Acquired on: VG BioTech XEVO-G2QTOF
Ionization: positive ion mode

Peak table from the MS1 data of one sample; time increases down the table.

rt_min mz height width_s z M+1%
2.68 342.212 3.7e2 2 - -
2.69 229.153 3.3e2 1 - -
2.69 208.137 5.2e2 2 - -
2.70 141.959 3.7e2 1 - -
2.70 261.059 3.7e2 1 - -
2.70 487.111 4.3e2 1 - -
2.70 130.968 5.2e2 2 - -
2.71 135.100 3.5e2 1 - -
2.71 141.960 3.2e2 1 - -
2.71 356.080 4.7e2 1 - -
2.71 285.997 3.3e2 1 1 27
2.71 299.105 7.2e2 2 - -
2.71 186.960 6.5e2 1 - -
2.71 487.102 4.6e2 1 - -
2.72 356.075 5.2e2 2 1 25
2.73 198.995 4.4e2 1 - -
2.73 434.014 3.6e2 1 - -
2.73 128.951 5.9e2 6 - -
2.73 284.995 3.5e2 1 - -
2.74 286.003 3.8e2 1 - -
2.74 253.118 5.9e2 2 1 18
2.74 277.104 3.9e2 2 - -
2.74 240.055 3.7e2 1 - -
2.75 299.100 3.9e2 1 - -
2.75 116.071 3.8e2 2 - -
2.75 231.171 6.0e2 1 - -
2.76 133.066 3.6e2 1 - -
2.76 487.109 3.8e2 1 - -
2.76 239.147 5.1e2 1 - -
2.76 171.992 4.2e2 1 - -
2.77 169.978 6.2e2 4 - -
2.77 182.986 5.7e2 4 - -
2.78 186.958 7.5e2 3 - -
2.78 250.147 8.5e2 2 - -
2.79 204.143 6.7e2 2 - -
2.79 485.114 3.6e2 1 - -
2.80 293.164 4.2e2 2 - -
2.80 154.991 4.4e2 3 - -
2.80 223.110 4.0e2 1 - -
2.81 128.951 6.6e2 3 - -
2.81 161.082 7.4e2 3 - -
2.81 162.078 3.4e2 1 - -
2.81 169.977 4.9e2 1 - -
2.81 111.021 3.4e2 1 - -
2.81 182.063 3.4e2 0 - -
2.81 141.959 3.3e2 1 - -
2.81 162.074 3.3e2 2 - -
2.83 141.959 3.8e2 2 - -
2.83 364.167 3.6e2 1 - -
2.83 190.078 5.2e2 1 - -
2.83 182.988 4.0e2 1 - -
2.83 144.080 4.8e2 1 - -
2.83 192.067 4.8e2 3 - -
2.83 333.141 3.8e2 0 - -
2.84 147.064 4.1e2 1 - -
2.84 154.994 3.6e2 1 - -
2.84 144.082 6.4e2 1 - -
2.85 333.144 5.0e2 1 - -
2.85 209.095 3.4e2 1 - -
2.85 190.076 6.3e2 2 - -
2.85 307.171 8.2e2 2 - -
2.85 281.101 5.9e2 1 - -
2.86 281.105 4.9e2 2 - -
2.86 334.034 4.8e2 2 - -
2.86 155.033 4.8e2 1 - -
2.86 307.168 8.0e2 1 - -
2.86 117.092 4.6e2 2 - -
2.86 243.168 3.3e2 1 - -
2.86 160.084 3.4e2 1 - -
2.87 342.099 4.7e2 1 - -
2.88 162.042 8.7e2 1 - -
2.88 193.048 3.6e2 2 - -
2.88 193.052 5.6e2 2 - -
2.88 207.065 3.3e2 2 - -
2.88 127.038 4.2e2 2 - -
2.88 395.013 3.8e2 1 - -
2.89 196.047 4.1e2 1 - -
2.89 324.102 4.3e2 1 - -
2.89 155.035 8.4e2 2 - -
2.89 324.091 3.6e2 2 1 31
2.90 137.024 6.6e2 1 - -
2.90 139.040 3.5e2 2 - -
2.90 192.038 6.4e2 2 - -
2.90 177.055 7.3e2 1 - -
2.90 342.106 5.0e2 2 - -
2.90 137.023 4.8e2 1 - -
2.92 103.055 5.5e2 1 - -
2.92 180.079 3.8e2 2 - -
2.92 188.069 7.9e2 3 - -
2.93 378.040 8.3e2 2 - -
2.93 231.174 3.3e2 1 - -
2.93 279.134 3.6e2 1 - -
2.93 381.095 4.8e2 1 - -
2.94 365.119 3.8e2 2 - -
2.95 158.082 7.0e2 1 - -
2.95 182.987 3.8e2 4 - -
2.95 378.034 3.7e2 1 - -
2.95 231.171 7.2e2 1 - -
2.95 304.130 4.9e2 2 - -
2.95 478.098 3.7e2 1 - -
2.95 132.056 3.4e2 1 - -
2.95 379.048 3.9e2 2 - -
2.96 158.082 6.2e2 1 - -
2.97 382.030 3.6e2 1 - -
2.98 188.072 3.7e2 2 - -
2.98 179.110 7.6e2 2 - -
2.98 130.967 5.2e2 3 - -
2.98 186.957 8.7e2 4 - -
2.98 127.041 3.9e2 2 - -
2.99 128.951 4.6e2 3 - -
2.99 141.958 4.0e2 1 - -
2.99 110.020 3.8e2 1 - -
3.00 307.188 3.7e2 2 - -
3.01 186.955 8.8e2 1 - -
3.01 182.986 6.2e2 2 - -
3.01 341.136 3.2e2 1 - -
3.01 307.179 8.2e2 2 - -
3.01 341.143 3.9e2 1 - -
3.02 193.049 5.9e2 3 - -
3.02 154.991 3.9e2 6 - -
3.02 155.155 3.3e2 2 - -
3.02 169.978 7.5e2 1 - -
3.02 499.136 3.3e2 1 - -
3.03 193.052 3.6e2 1 - -
3.03 130.965 4.0e2 1 - -
3.04 186.957 7.3e2 2 - -
3.04 130.968 3.5e2 2 - -
3.05 133.066 3.8e2 0 - -
3.05 440.041 3.4e2 1 - -
3.05 175.040 6.6e2 3 - -
3.05 225.076 8.3e2 1 1 17
3.06 133.064 4.5e2 1 - -
3.06 138.131 3.6e2 1 - -
3.06 185.127 5.0e2 2 - -
3.06 139.040 4.1e2 2 - -
3.06 415.167 4.5e2 1 - -
3.06 184.116 8.0e2 2 - -
3.07 369.122 5.2e2 1 - -
3.07 381.141 3.7e2 1 - -
3.07 1051.300 3.6e2 1 1 47
3.07 279.134 5.3e2 1 - -
3.08 185.122 5.3e2 2 - -
3.08 1051.281 3.6e2 1 - -
3.08 114.092 3.6e2 2 - -
3.08 184.119 7.3e2 1 - -
3.09 502.992 5.7e2 2 - -
3.09 254.102 3.3e2 2 - -
3.09 249.086 9.1e2 3 - -
3.09 235.074 4.6e2 2 - -
3.10 502.984 8.2e2 3 - -
3.10 1051.301 4.5e2 1 - -
3.10 422.021 9.3e2 3 - -
3.10 219.059 5.2e2 0 - -
3.10 239.048 5.1e2 1 - -
3.10 449.070 3.4e2 1 - -
3.10 131.069 9.5e2 5 - -
3.10 190.053 6.4e2 3 - -
3.10 817.170 5.3e2 1 - -
3.10 336.117 5.1e2 2 - -
3.10 189.048 6.7e2 3 - -
3.10 162.038 5.8e2 2 - -
3.10 371.108 4.6e2 1 - -
3.10 423.028 3.9e2 2 - -
3.11 498.170 7.3e2 3 1 31
3.11 368.105 4.0e2 2 - -
3.11 278.165 3.2e2 1 - -
3.11 758.204 3.3e2 1 - -
3.12 502.999 3.9e2 1 - -
3.12 422.024 9.4e2 3 - -
3.12 351.106 3.8e2 3 - -
3.12 498.178 3.8e2 2 - -
3.12 612.180 5.3e2 1 1 20
3.12 174.042 4.6e2 2 - -
3.15 128.950 4.8e2 4 - -
3.16 612.177 5.3e2 2 - -
3.17 465.098 5.6e2 1 - -
3.17 465.106 4.0e2 2 1 45
3.17 186.957 6.0e2 4 - -
3.17 331.125 4.5e2 2 - -
3.18 1138.308 6.1e2 1 - -
3.18 295.121 4.1e2 2 - -
3.18 449.110 4.6e2 1 - -
3.19 293.102 4.5e2 1 - -
3.19 110.020 3.4e2 1 - -
3.19 130.966 5.9e2 2 - -
3.19 1155.288 3.3e2 2 - -
3.20 186.956 8.3e2 5 - -
3.20 277.165 3.9e2 2 - -
3.20 321.083 3.7e2 1 - -
3.20 128.951 5.3e2 3 - -
3.20 146.060 5.4e2 3 - -
3.20 1139.273 3.2e2 0 - -
3.20 322.092 6.7e2 2 - -
3.20 154.990 4.4e2 3 - -
3.22 169.978 5.6e2 4 - -
3.23 130.968 4.6e2 3 - -
3.23 182.986 5.3e2 3 - -
3.23 130.965 4.2e2 1 - -
3.24 443.101 5.7e2 1 - -
3.24 459.045 3.3e2 1 - -
3.24 1139.286 8.7e2 3 - -
3.25 351.106 3.7e2 1 - -
3.25 219.109 3.3e2 1 - -
3.25 863.193 5.7e2 1 - -
3.25 243.092 4.3e2 1 - -
3.25 422.029 4.0e2 2 1 44
3.26 459.054 6.9e2 1 - -
3.26 95.049 4.1e2 1 - -
3.26 422.163 4.0e2 1 - -
3.26 458.047 8.7e2 2 - -
3.26 427.124 6.8e2 1 - -
3.26 141.055 3.6e2 2 - -
3.26 175.080 6.5e2 2 - -
3.26 450.199 3.3e2 1 - -
3.26 119.048 4.1e2 1 - -
3.26 440.149 7.4e2 1 - -
3.26 125.059 4.9e2 1 - -
3.26 182.983 3.7e2 2 - -
3.26 130.966 3.3e2 2 - -
3.27 137.060 4.6e2 1 - -
3.27 175.037 4.1e2 1 - -
3.27 95.049 3.7e2 1 - -
3.27 427.120 6.8e2 1 - -
3.28 186.961 5.3e2 1 - -
3.28 353.136 4.3e2 1 - -
3.28 1138.274 7.6e2 1 - -
3.28 1481.436 5.6e2 1 - -
3.28 516.181 3.4e2 1 - -
3.28 744.245 3.9e2 2 - -
3.28 182.987 3.9e2 1 - -
3.28 744.215 3.3e2 1 1 37
3.28 580.173 3.4e2 1 - -
3.29 888.287 8.9e2 1 - -
3.29 411.122 5.2e2 2 - -
3.29 579.164 8.5e2 1 - -
3.29 1481.443 6.2e2 1 - -
3.29 648.078 5.2e2 3 - -
3.29 427.119 3.8e2 0 - -
3.29 516.189 3.4e2 1 - -
3.29 598.170 4.9e2 1 - -
3.29 744.235 6.5e2 1 - -
3.30 1481.468 4.0e2 2 - -
3.30 794.132 5.3e2 1 1 45
3.31 579.169 7.1e2 1 - -
3.31 1138.280 5.9e2 1 1 67
3.31 423.129 3.7e2 1 - -
3.31 186.956 7.9e2 4 - -
3.31 887.261 5.3e2 1 1 31
3.31 1481.420 3.7e2 1 - -
3.31 744.228 4.7e2 0 - -
3.32 289.069 4.6e2 1 - -
3.32 648.071 3.7e2 1 - -
3.32 182.985 5.1e2 2 - -
3.33 519.086 4.7e2 2 1 37
3.33 369.114 8.1e2 2 - -
3.33 169.977 5.2e2 2 - -
3.33 521.203 3.3e2 1 - -
3.33 161.059 8.7e2 2 - -
3.33 163.076 6.1e2 2 - -
3.34 518.094 6.0e2 2 1 33
3.34 289.071 5.8e2 2 - -
3.34 130.965 4.8e2 2 - -
3.34 154.988 3.5e2 1 - -
3.34 596.158 4.2e2 1 - -
3.35 182.983 4.0e2 1 - -
3.35 163.073 6.0e2 1 - -
3.35 177.053 4.9e2 3 - -
3.35 154.991 4.5e2 1 - -
3.35 236.134 3.4e2 1 - -
3.36 127.038 4.2e2 1 - -
3.36 226.086 3.9e2 1 - -
3.36 293.116 8.3e2 2 - -
3.36 386.119 6.6e2 3 - -
3.37 425.083 8.4e2 2 - -
3.37 387.124 4.2e2 0 - -
3.37 226.079 9.1e2 2 - -
3.37 293.122 4.6e2 1 - -
3.37 131.049 5.1e2 2 - -
3.37 119.049 4.4e2 1 - -
3.37 209.071 7.7e2 2 - -
3.37 378.024 3.8e2 1 - -
3.38 387.130 4.4e2 1 - -
3.38 161.060 7.0e2 3 - -
3.38 665.113 4.7e2 1 - -
3.38 409.114 6.1e2 1 - -
3.38 596.167 4.8e2 3 - -
3.38 141.960 3.4e2 4 - -
3.39 386.126 5.3e2 2 - -
3.39 176.042 4.7e2 3 - -
3.39 155.976 4.0e2 1 - -
3.39 440.046 6.4e2 1 - -
3.39 147.047 4.9e2 1 - -
3.39 433.112 4.0e2 2 - -
3.39 182.081 3.7e2 1 - -
3.40 226.082 3.8e2 1 - -
3.40 182.985 5.5e2 3 - -
3.40 1259.352 3.7e2 1 - -
3.40 182.987 5.6e2 3 - -
3.40 128.951 4.2e2 2 - -
3.40 308.114 7.3e2 1 - -
3.40 1258.356 7.1e2 1 - -
3.41 308.107 4.0e2 1 1 34
3.41 171.099 4.0e2 1 - -
3.42 1259.367 4.3e2 1 1 62
3.42 189.124 3.8e2 2 - -
3.42 123.118 3.3e2 1 - -
3.42 175.035 3.8e2 1 - -
3.43 186.957 8.8e2 3 - -
3.43 207.138 8.6e2 3 - -
3.43 130.966 4.9e2 3 - -
3.43 179.070 4.4e2 1 - -
3.43 459.063 3.4e2 1 - -
3.44 189.129 5.7e2 1 - -
3.44 154.990 4.4e2 1 - -
3.44 147.116 4.5e2 1 - -
3.44 443.099 4.9e2 1 - -
3.44 137.064 4.5e2 1 - -
3.44 225.150 3.9e2 2 - -
3.44 355.118 4.7e2 1 - -
3.44 182.063 4.5e2 1 - -
3.44 355.178 4.3e2 1 - -
3.44 169.976 4.8e2 3 - -
3.45 194.127 6.5e2 1 - -
3.45 179.071 3.6e2 2 - -
3.45 1259.338 5.0e2 1 - -
3.45 209.155 3.8e2 2 - -
3.45 444.093 3.5e2 2 - -
3.46 210.010 7.5e2 1 - -
3.46 427.125 7.7e2 2 - -
3.46 741.220 4.1e2 3 1 52
3.46 208.072 3.9e2 2 - -
3.46 355.119 6.9e2 2 - -
3.46 211.061 6.2e2 2 - -
3.46 863.186 4.5e2 1 1 75
3.46 562.919 3.4e2 1 - -
3.46 451.112 3.7e2 1 - -
3.47 303.989 4.5e2 2 - -
3.47 119.050 8.8e2 2 - -
3.47 862.176 4.4e2 1 - -
3.47 341.144 7.0e2 1 - -
3.47 193.050 6.8e2 2 - -
3.47 95.049 5.3e2 1 - -
3.47 227.079 3.8e2 0 - -
3.47 114.037 3.6e2 2 - -
3.47 450.197 7.0e2 3 1 27
3.47 178.038 5.6e2 2 - -
3.47 95.051 4.5e2 2 - -
3.47 405.132 3.6e2 1 - -
3.47 369.116 3.4e2 2 - -
3.48 175.039 8.0e2 1 - -
3.48 123.046 5.6e2 1 - -
3.48 405.138 3.6e2 2 - -
3.48 440.043 3.4e2 1 - -
3.48 182.983 3.3e2 1 - -
3.48 212.024 3.8e2 2 - -
3.48 863.183 6.4e2 1 - -
3.48 178.035 6.0e2 1 - -
3.49 208.069 8.2e2 3 - -
3.49 245.186 4.6e2 1 - -
3.49 459.049 3.3e2 1 - -
3.49 1329.348 3.2e2 1 - -
3.49 323.129 4.1e2 2 - -
3.51 355.112 3.6e2 1 - -
3.51 177.054 4.1e2 3 - -
3.51 219.066 3.4e2 1 - -
3.51 128.950 3.9e2 1 - -
3.52 269.059 4.8e2 1 - -
3.52 208.062 4.7e2 1 - -
3.52 239.067 4.0e2 2 - -
3.52 757.211 3.8e2 1 - -
3.52 177.076 4.0e2 2 - -
3.52 325.109 3.8e2 3 - -
3.53 219.062 5.2e2 3 - -
3.53 189.127 3.7e2 0 - -
3.53 397.165 5.6e2 2 - -
3.53 503.196 4.0e2 2 - -
3.54 161.079 9.4e2 2 - -
3.54 209.152 7.0e2 3 - -
3.54 182.986 4.5e2 4 - -
3.55 149.096 7.8e2 2 - -
3.55 400.131 3.4e2 1 - -
3.55 328.138 5.6e2 2 - -
3.55 503.188 5.3e2 1 - -
3.55 323.128 4.1e2 1 - -
3.55 225.146 4.2e2 2 - -
3.55 161.131 4.0e2 2 - -
3.55 135.118 5.5e2 1 - -
3.55 432.261 3.9e2 1 - -
3.55 1375.354 4.3e2 1 - -
3.56 208.144 9.0e2 2 - -
3.56 182.984 4.5e2 1 - -
3.56 208.067 3.3e2 2 - -
3.56 147.118 3.3e2 1 - -
3.56 1342.366 4.6e2 1 - -
3.56 163.112 4.5e2 2 - -
3.56 425.155 3.9e2 2 - -
3.56 189.126 8.6e2 1 - -
3.56 465.102 5.8e2 2 - -
3.56 135.115 4.0e2 2 - -
3.56 179.144 3.4e2 1 - -
